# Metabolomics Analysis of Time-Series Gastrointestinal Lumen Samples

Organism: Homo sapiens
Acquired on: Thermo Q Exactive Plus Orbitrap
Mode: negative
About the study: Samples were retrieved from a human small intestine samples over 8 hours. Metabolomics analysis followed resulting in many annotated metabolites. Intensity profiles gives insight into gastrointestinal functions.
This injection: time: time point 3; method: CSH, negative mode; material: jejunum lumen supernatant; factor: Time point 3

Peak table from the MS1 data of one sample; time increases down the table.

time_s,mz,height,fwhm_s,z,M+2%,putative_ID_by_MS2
5,141.0151,3.6e6,4,-,-,
12,141.0151,3.7e6,6,-,-,
16,154.9456,2.1e6,2,-,-,
18,154.9456,2.1e6,4,-,-,
18,212.1325,1.0e6,6,-,-,
18,141.0153,3.5e6,2,-,-,
18,212.1288,1.2e6,9,-,-,
22,137.0213,1.2e6,1,-,-,
23,532.2654,9.1e6,1,1,33,
23,548.2601,2.8e6,2,-,-,
23,511.2998,2.1e6,2,1,11,
23,484.2811,1.4e6,2,1,-,
23,121.0277,1.1e6,3,-,-,
23,448.3044,6.5e7,2,1,5,
23,464.2990,4.8e7,2,1,5,
23,498.2869,4.8e7,2,1,-,
23,514.2815,2.2e7,2,1,-,
23,446.2889,1.9e6,2,1,-,
23,963.5941,1.9e6,2,1,22,
23,496.2714,1.1e6,3,1,-,
23,913.6124,1.1e6,2,-,-,
23,378.0996,1.0e6,2,-,-,
23,352.0842,9.3e5,2,-,-,
23,556.3282,8.9e5,2,1,-,
24,391.2865,6.0e6,2,1,1,
24,215.0311,2.4e6,2,-,-,
24,212.0166,1.4e6,27,-,-,
24,180.0648,1.1e6,2,-,-,
25,130.0855,6.2e6,4,1,-,
25,217.0013,3.3e6,2,-,-,
25,171.1009,1.8e6,2,-,-,
25,179.0555,1.3e6,4,1,-,
26,223.0184,2.8e6,5,1,-,
26,305.0215,2.2e6,5,1,-,
26,242.1746,9.8e5,3,-,-,C13H24NO3-
27,141.0151,4.7e7,6,1,1,
27,464.2991,2.3e7,2,1,-,
27,514.2816,1.1e7,2,1,13,
27,546.3020,1.2e6,4,1,-,C28H43F3NO6-
27,156.9891,9.6e5,5,-,-,
27,285.1804,2.4e6,2,1,-,
27,126.9994,2.2e6,7,-,-,
27,225.1592,1.8e6,2,-,-,
27,164.0699,1.4e6,4,-,-,
27,520.2748,1.2e6,2,1,-,
28,448.3044,1.2e8,3,1,5,
28,498.2870,8.3e7,3,1,4,
28,530.3069,5.9e6,3,1,6,
28,580.2897,1.8e6,3,1,-,
28,124.5715,9.5e5,3,-,-,
28,556.3285,7.6e6,2,1,-,
28,144.0436,1.2e6,2,-,-,
28,377.2709,1.1e6,2,-,-,
31,158.0593,6.2e6,2,1,-,
31,515.3018,2.8e6,2,1,-,
31,313.1178,6.2e6,3,1,3,
32,482.2921,1.7e7,2,1,3,
32,432.3095,1.1e7,2,1,4,
32,143.1059,1.0e6,3,1,-,
32,212.1312,1.3e6,9,1,-,
33,339.2635,9.2e6,2,1,2,
33,540.3339,1.3e6,2,1,-,
34,157.1216,2.6e6,2,1,-,
35,327.1333,1.0e6,3,1,-,
35,169.1216,9.1e5,3,1,-,
35,212.0147,1.1e6,2,-,-,
35,212.1274,1.0e6,3,-,-,
35,277.1795,2.5e6,2,1,-,
36,265.1466,4.8e7,2,1,4,
38,297.1514,1.7e7,2,1,5,
38,174.9520,1.2e6,11,-,-,
38,499.3076,2.0e6,2,1,-,
38,343.1645,1.1e6,3,1,-,
40,171.1373,4.3e6,2,1,-,
40,212.0781,2.6e6,4,-,-,
40,154.9456,2.0e6,8,-,-,
40,232.9232,1.4e6,9,-,-,
41,395.2419,1.3e6,2,1,-,
41,431.2184,1.3e6,2,1,32,
42,309.1727,1.5e6,2,-,-,
43,212.0825,2.4e6,3,-,-,
43,212.1311,1.3e6,4,1,-,
43,485.1316,1.2e6,3,1,32,
43,311.1671,4.7e7,3,1,4,
44,611.2847,5.1e6,2,1,-,
44,154.9456,2.1e6,3,-,-,
45,325.1825,5.2e7,2,1,4,
45,293.1777,3.8e7,2,-,-,
45,600.3281,5.1e6,1,-,-,C30H51NO9P-
45,576.3280,3.8e6,1,-,-,
45,526.3123,3.3e6,1,-,-,
45,269.2109,2.7e6,2,1,-,
45,339.1980,2.1e6,2,-,-,
45,185.1531,1.5e6,2,-,-,
45,229.1795,1.2e6,1,-,-,
45,271.2265,1.1e6,2,-,-,
45,197.1531,1.0e6,2,-,-,
45,295.2262,9.3e5,3,-,-,
47,212.0147,9.5e5,3,-,-,
51,293.1779,3.8e6,3,1,4,
52,208.9332,1.3e6,18,-,-,
54,325.1827,6.3e6,4,1,5,
55,600.3284,1.3e6,3,1,-,C30H51NO9P-
56,212.0140,9.9e5,4,-,-,
58,199.1688,3.0e6,6,1,-,
58,576.3281,1.2e6,5,1,10,
58,212.1272,1.1e6,4,-,-,
58,172.9562,3.7e6,32,-,-,C7H3Cl2O-
58,611.2848,1.4e6,7,1,11,
59,154.9456,2.4e6,5,-,-,
61,552.3283,5.2e6,4,1,6,
61,339.1982,1.5e6,8,1,-,
62,212.1294,1.4e6,18,1,3,
64,212.0641,2.1e6,12,-,-,
65,626.3438,3.3e6,4,1,8,
65,225.1845,1.6e6,5,1,-,
66,367.2422,1.1e6,18,-,-,
66,212.1329,9.8e5,2,-,-,
68,212.0147,1.2e6,4,-,-,
69,602.3439,2.0e7,4,1,7,
69,588.3283,1.7e6,4,1,-,LPC 20:4; C28H50NO7P [M+HCOO]-
69,540.3282,1.4e6,5,-,-,
69,609.2692,1.2e6,4,1,-,
69,504.3071,1.5e6,4,1,-,C25H47NO7P-
69,212.0176,1.4e6,18,-,-,
69,500.2760,1.3e6,3,1,-,
69,464.2760,1.2e6,4,1,-,LPE 17:1; C22H44NO7P [M-H]-
70,578.3438,4.9e7,4,1,6,
70,564.3281,4.5e6,4,1,7,LPC 18:2; C26H50NO7P [M+HCOO]-
71,212.1327,1.0e6,2,-,-,
72,212.0827,2.0e6,2,-,-,
73,367.2422,1.1e6,11,1,37,
73,208.9332,1.1e6,4,-,-,
74,141.0152,3.5e6,12,-,-,
74,232.9232,1.1e6,5,-,-,
75,212.1327,1.1e6,3,-,-,
75,321.2089,3.1e6,5,1,5,
75,604.3596,1.1e6,4,1,9,
76,464.2760,5.1e6,3,1,4,LPE 17:1; C22H44NO7P [M-H]-
77,212.1327,1.1e6,2,-,-,
77,251.2004,9.7e5,6,1,-,
77,554.3437,2.1e7,4,1,6,
77,540.3283,2.0e6,4,1,-,
78,452.2762,9.2e5,4,1,-,
79,141.0152,3.4e6,2,-,-,
79,154.9456,2.4e6,11,-,-,
81,604.3597,4.8e6,3,1,8,
82,383.2185,1.2e6,3,1,-,
82,475.1802,1.0e6,2,1,-,
82,212.1333,9.6e5,3,-,-,
83,299.2002,8.6e6,3,1,8,
83,397.2032,1.1e6,4,1,86,
83,301.2158,1.1e8,4,1,2,
85,537.3286,1.5e6,4,1,-,
85,212.1293,1.4e6,21,-,-,
85,554.3436,1.6e8,4,1,6,
85,540.3283,1.4e7,4,1,5,
85,480.3073,4.5e6,4,1,6,
85,1049.6749,3.4e6,3,1,17,
85,138.5858,1.8e6,4,-,-,
85,489.2754,1.1e6,7,-,-,
86,580.3595,8.8e6,4,1,6,
86,566.3437,1.0e6,4,1,-,LPC 18:1; C26H52NO7P [M+HCOO]-
86,452.2761,8.7e6,3,1,5,LPE 16:0; C21H44NO7P [M-H]-
87,212.0186,1.4e6,2,-,-,
89,154.9456,2.1e6,3,-,-,
90,172.9563,3.3e6,7,-,-,C7H3Cl2O-
90,212.0159,1.4e6,4,-,-,
90,232.9231,8.9e5,5,-,-,
91,227.2002,3.7e7,4,1,1,
91,154.9456,2.2e6,2,-,-,
91,367.2423,1.2e6,5,1,39,
91,208.9332,9.4e5,4,-,-,
91,359.2188,9.1e5,5,1,-,
91,277.2159,4.5e7,6,1,2,
91,212.1317,1.3e6,7,-,-,
91,373.2033,9.1e5,6,1,65,
92,171.1010,9.1e5,4,-,-,
94,313.2159,6.3e6,4,1,-,
94,580.3595,3.6e7,4,1,6,C28H55NO9P-
94,566.3439,4.3e6,4,1,7,LPC 18:1; C26H52NO7P [M+HCOO]-
95,478.2916,1.4e6,4,1,-,
95,212.0180,1.4e6,6,-,-,
96,655.4707,4.1e6,3,1,14,C44H63O4-
96,423.2191,2.1e6,4,1,-,
96,327.2313,3.0e8,4,1,3,C22H31O2-
96,409.2341,3.7e6,4,1,-,
96,363.2080,3.3e6,4,1,34,
96,425.2145,3.3e6,4,1,42,
96,283.2418,3.1e6,3,1,-,
96,677.4523,1.2e6,2,1,-,
96,501.1960,1.1e6,4,1,25,
96,659.5053,9.1e5,4,1,-,
96,395.2184,8.8e5,4,1,-,
97,212.1286,1.4e6,7,-,-,
100,313.2159,5.1e6,4,1,4,
101,349.2036,2.2e6,4,1,77,
101,568.3596,1.9e6,6,1,-,
102,253.2160,1.4e8,4,1,1,
102,335.2189,3.0e6,4,1,-,
102,353.1948,1.1e6,3,1,-,
102,208.9333,1.2e6,8,-,-,
104,232.9233,9.7e5,9,-,-,
105,172.9563,3.9e6,9,-,-,C7H3Cl2O-
105,154.9457,2.4e6,10,-,-,
105,301.2160,1.1e6,3,1,-,
105,606.3754,9.5e5,3,1,-,
106,568.3596,6.2e6,4,1,6,
106,241.2159,3.0e6,4,1,-,
106,212.1274,1.2e6,10,-,-,
107,401.2144,6.1e6,4,1,-,
107,635.5048,9.7e5,5,1,-,
108,212.1334,9.7e5,5,-,-,
108,339.2079,2.6e6,5,1,35,
109,303.2314,6.9e8,4,1,2,C20H31O2-
109,607.4709,1.8e7,3,1,11,C40H63O4-
109,385.2342,7.5e6,4,1,3,
109,629.4525,6.1e6,3,1,13,C40H62NaO4-
109,399.2189,4.5e6,5,1,3,
109,371.2186,2.0e6,4,1,-,C21H32NaO4-
109,361.1902,1.1e6,5,1,-,
109,403.2100,2.6e6,5,-,-,
110,477.1961,1.6e6,6,1,-,
112,232.9233,1.0e6,3,-,-,
112,172.9563,3.1e6,4,-,-,C7H3Cl2O-
112,208.9333,1.0e6,4,-,-,
113,154.9457,2.1e6,4,-,-,
114,241.2160,1.6e7,3,1,1,
115,277.9516,1.3e6,3,-,-,
115,375.2191,1.2e7,5,1,-,
115,280.5216,1.2e6,4,-,-,
115,345.2400,1.1e6,2,-,-,
116,279.2315,1.6e9,4,1,2,
116,559.4707,4.5e7,3,1,8,
116,581.4528,1.1e7,4,1,9,C36H62NaO4-
116,362.2377,4.2e6,4,-,-,
116,347.2185,3.6e6,4,1,-,
116,315.2081,2.6e6,3,1,20,
116,325.2373,1.7e6,4,-,-,C19H33O4-
116,301.2160,1.6e6,4,-,-,
116,663.4558,1.1e6,4,-,-,
116,212.1300,1.5e6,26,-,-,
116,213.0728,1.2e6,3,-,-,
116,140.9996,1.0e6,13,-,-,
116,304.2110,9.5e5,2,-,-,
117,361.2345,1.6e7,4,-,-,
117,377.2148,7.3e6,5,1,38,
117,279.3230,2.4e6,2,-,-,
117,611.5052,2.2e6,4,1,-,
117,443.2371,9.8e5,3,-,-,
118,337.1905,1.1e6,6,-,-,
119,154.9456,1.8e6,2,-,-,
120,582.3754,2.3e6,4,1,6,
120,329.2471,2.6e7,4,1,3,C22H33O2-
121,154.9457,2.1e6,3,-,-,
122,141.0152,4.1e6,48,-,-,
125,232.9233,1.1e6,12,-,-,
126,267.2318,1.1e7,3,1,2,
128,141.0152,3.9e6,2,-,-,
129,208.9333,1.2e6,12,-,-,
129,154.9457,2.3e6,16,-,-,
129,172.9563,3.6e6,15,-,-,C7H3Cl2O-
130,212.0644,2.4e6,5,-,-,
131,582.3754,3.3e7,3,1,7,LPC 18:0; C26H54NO7P [M+CH3COO]-
131,568.3597,3.4e6,3,1,6,
131,331.2659,1.3e6,5,1,-,
131,508.3385,8.9e5,3,1,-,C25H51NO7P-
133,480.3075,5.9e6,4,1,5,
133,401.2347,3.0e6,3,1,77,
134,305.2472,1.6e8,4,1,3,
134,479.2118,1.2e6,4,1,19,
134,611.5018,1.1e6,3,1,-,
134,255.2318,4.6e6,3,-,-,
134,387.2501,3.0e6,4,1,-,
134,212.0195,1.2e6,5,-,-,
134,341.2236,9.5e5,3,1,29,
134,405.2256,9.3e5,3,1,-,
135,212.0168,1.5e6,23,-,-,
135,212.1323,1.3e6,7,-,-,
136,212.1278,1.2e6,3,1,-,
138,208.9333,1.1e6,6,-,-,
140,514.4897,1.1e6,2,-,-,
140,258.2503,2.2e7,3,1,2,
140,587.5055,1.9e6,4,1,-,
140,615.4556,1.2e6,4,-,-,
141,255.2316,1.5e9,4,1,2,
141,511.4709,4.6e7,3,1,6,C32H63O4-
141,337.2346,1.9e7,4,1,2,
141,351.2193,1.2e7,5,1,58,
141,533.4528,9.3e6,3,1,5,C32H62NaO4-
141,301.2370,3.2e6,4,1,-,C17H33O4-
141,214.0789,1.3e6,607,-,-,
141,256.3580,1.1e6,4,-,-,
141,419.2376,1.1e6,6,-,-,
141,323.2187,3.1e6,5,1,-,
141,254.1129,1.2e6,4,-,-,
141,176.9477,9.6e5,7,-,-,
142,255.3021,3.5e6,4,-,-,
142,355.2107,1.7e6,6,-,-,
143,305.2472,1.4e7,3,1,-,C20H34O2 [M-H]-
146,212.1278,1.2e6,6,1,-,
147,141.0152,4.2e6,33,-,-,
147,212.0150,1.3e6,8,-,-,
147,208.9334,1.1e6,10,-,-,
147,154.9457,2.2e6,10,-,-,
148,232.9233,1.2e6,8,-,-,
149,172.9563,3.2e6,10,-,-,C7H3Cl2O-
151,389.2892,1.5e6,3,1,-,
152,212.1287,1.5e6,6,-,-,
153,331.2628,6.6e6,3,1,-,
153,212.0170,1.4e6,21,-,-,
154,563.5021,3.3e7,3,1,10,C36H67O4-
154,363.2502,1.5e7,4,1,1,
154,585.4841,8.3e6,3,1,10,
154,613.5208,2.0e6,4,1,-,
154,279.9530,1.1e6,3,-,-,
154,667.4875,1.0e6,4,1,-,
154,339.2054,9.7e5,6,-,-,
154,281.2472,1.0e9,3,1,2,
154,377.2348,1.1e7,5,1,65,
154,349.2345,3.2e6,4,1,-,C19H34NaO4-
154,327.2526,1.9e6,4,1,-,C19H35O4-
156,381.2257,1.9e6,5,-,-,
157,212.1319,1.4e6,8,-,-,
159,154.9457,2.2e6,16,-,-,
159,655.4194,9.7e5,3,1,13,
160,389.2894,2.3e6,3,1,-,
164,303.2317,1.1e6,4,1,-,
164,269.2476,1.0e7,5,1,1,
166,141.0152,4.1e6,3,-,-,
167,465.3023,1.8e7,3,1,3,
168,307.2630,9.9e6,3,1,3,
168,141.0152,4.1e6,4,-,-,
169,591.3883,4.0e6,3,1,7,
170,415.3049,3.0e6,3,1,-,
170,391.2619,9.4e5,3,1,26,
171,269.2475,2.4e7,3,1,2,
171,351.2502,1.0e6,3,1,-,
172,208.9334,1.2e6,25,-,-,
172,212.1327,1.1e6,7,-,-,
173,141.0153,4.2e6,2,-,-,
173,212.0195,1.2e6,6,-,-,
174,232.9234,1.3e6,26,-,-,
174,172.9564,3.3e6,26,-,-,C7H3Cl2O-
176,212.0827,2.7e6,3,1,-,
177,403.3048,1.7e7,3,1,4,
177,379.2605,6.0e6,3,1,33,
177,389.2893,2.5e6,3,1,-,
179,154.9458,2.3e6,10,-,-,
180,141.0153,4.4e6,4,-,-,
182,295.2630,1.7e6,5,1,-,
182,212.0194,1.4e6,5,-,-,
183,212.0159,1.5e6,5,1,-,
183,403.3047,2.5e8,2,1,4,
183,389.2894,3.5e7,2,1,-,
183,379.2605,2.5e7,3,1,31,
183,141.0153,5.7e6,6,1,-,
183,269.2475,4.3e6,2,1,-,
183,463.3264,1.5e6,3,1,-,
183,212.1336,9.0e5,2,-,-,
186,212.0199,1.1e6,3,-,-,
186,208.9334,1.1e6,5,-,-,
187,232.9234,1.3e6,6,-,-,
189,141.0153,5.2e6,3,-,-,
189,441.2481,1.4e6,3,1,-,
189,417.2039,1.2e6,3,1,38,
190,391.2871,1.2e7,27,1,-,
190,377.2714,2.5e6,3,1,-,
190,501.3222,1.1e6,3,-,-,
191,443.2996,1.9e6,3,1,-,
191,457.3153,4.1e7,3,1,5,
191,212.1302,1.6e6,36,-,-,
191,331.2661,1.2e6,3,1,-,
191,365.2657,2.1e7,3,1,3,
191,433.2707,1.1e7,3,1,33,
191,367.2425,8.1e6,3,1,39,
191,615.5367,5.1e6,3,1,9,
191,681.5651,4.1e6,2,1,-,
191,505.3733,2.2e6,6,-,-,
191,463.3264,2.0e6,5,-,-,
191,447.2687,1.4e6,4,1,-,
191,382.2492,1.2e6,3,-,-,
191,293.1749,9.6e5,3,-,-,
191,481.3289,9.3e5,4,-,-,
192,283.2629,7.9e8,2,1,2,
192,379.2506,1.4e7,3,1,1,
192,567.5337,1.2e7,2,1,9,C36H71O4-
192,589.5156,5.9e6,2,1,8,
192,351.2502,3.7e6,3,1,-,C19H36NaO4-
192,468.3130,1.6e6,3,1,-,
192,671.5191,1.1e6,2,1,-,
192,421.2975,9.3e5,3,1,-,
192,329.2686,2.0e6,2,1,-,C19H37O4-
193,381.2460,4.7e6,4,-,-,
193,212.0172,1.6e6,35,-,-,
197,208.9335,1.0e6,97,-,-,
197,141.0153,5.0e6,4,-,-,
197,212.1270,1.0e6,8,-,-,
198,309.2787,7.3e6,3,1,2,
199,417.3208,1.7e6,2,1,-,
